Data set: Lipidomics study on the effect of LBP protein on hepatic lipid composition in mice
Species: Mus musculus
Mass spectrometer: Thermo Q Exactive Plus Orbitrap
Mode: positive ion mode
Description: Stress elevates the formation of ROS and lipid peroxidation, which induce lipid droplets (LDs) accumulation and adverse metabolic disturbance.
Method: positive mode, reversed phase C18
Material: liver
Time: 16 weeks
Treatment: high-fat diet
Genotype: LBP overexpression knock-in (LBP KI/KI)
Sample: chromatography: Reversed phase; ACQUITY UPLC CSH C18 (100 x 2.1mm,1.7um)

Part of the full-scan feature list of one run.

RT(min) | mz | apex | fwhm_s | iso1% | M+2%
17.96 | 1014.948 | 2.3e5 | 6 | 90 | -
17.96 | 299.186 | 9.3e4 | 14 | - | -
17.96 | 636.560 | 7.4e4 | 22 | - | -
17.96 | 373.312 | 7.3e4 | 11 | - | -
17.99 | 942.859 | 6.1e5 | 4 | - | -
17.99 | 280.164 | 1.0e5 | 25 | - | -
17.99 | 239.150 | 8.3e4 | 46 | - | -
17.99 | 233.155 | 7.1e4 | 10 | - | -
18.01 | 884.780 | 9.7e5 | 166 | - | -
18.01 | 915.718 | 1.2e5 | 40 | - | -
18.01 | 942.739 | 9.6e4 | 11 | - | -
18.01 | 227.165 | 8.3e4 | 7 | - | -
18.01 | 355.341 | 7.3e4 | 6 | - | -
18.03 | 316.250 | 1.1e5 | 26 | - | -
18.03 | 594.658 | 1.1e5 | 8 | - | -
18.03 | 547.406 | 7.4e4 | 13 | - | -
18.06 | 977.935 | 1.2e5 | 7 | - | -
18.06 | 257.212 | 6.9e4 | 11 | - | -
18.08 | 1071.914 | 3.4e5 | 6 | - | -
18.08 | 685.439 | 8.2e4 | 36 | - | -
18.08 | 943.744 | 6.0e4 | 15 | - | -
18.10 | 898.789 | 1.2e6 | 6 | 69 | -
18.10 | 880.750 | 9.1e5 | 6 | - | -
18.10 | 960.899 | 8.6e5 | 6 | 65 | -
18.10 | 930.852 | 8.2e5 | 6 | 62 | -
18.10 | 946.883 | 7.5e5 | 6 | 55 | -
18.10 | 924.805 | 7.1e5 | 6 | - | -
18.10 | 932.867 | 7.0e5 | 6 | 65 | -
18.10 | 926.820 | 6.7e5 | 6 | - | -
18.10 | 846.758 | 6.4e5 | 7 | 65 | -
18.10 | 928.834 | 5.4e5 | 7 | - | -
18.10 | 896.775 | 5.0e5 | 10 | - | -
18.10 | 958.884 | 5.0e5 | 6 | - | -
18.10 | 1066.958 | 5.0e5 | 7 | 85 | -
18.10 | 951.919 | 4.7e5 | 7 | 41 | -
18.10 | 944.869 | 4.4e5 | 11 | - | -
18.10 | 877.730 | 3.8e5 | 7 | - | -
18.10 | 482.408 | 3.6e5 | 165 | 32 | -
18.10 | 893.835 | 3.5e5 | 148 | - | -
18.10 | 526.434 | 3.2e5 | 167 | - | -
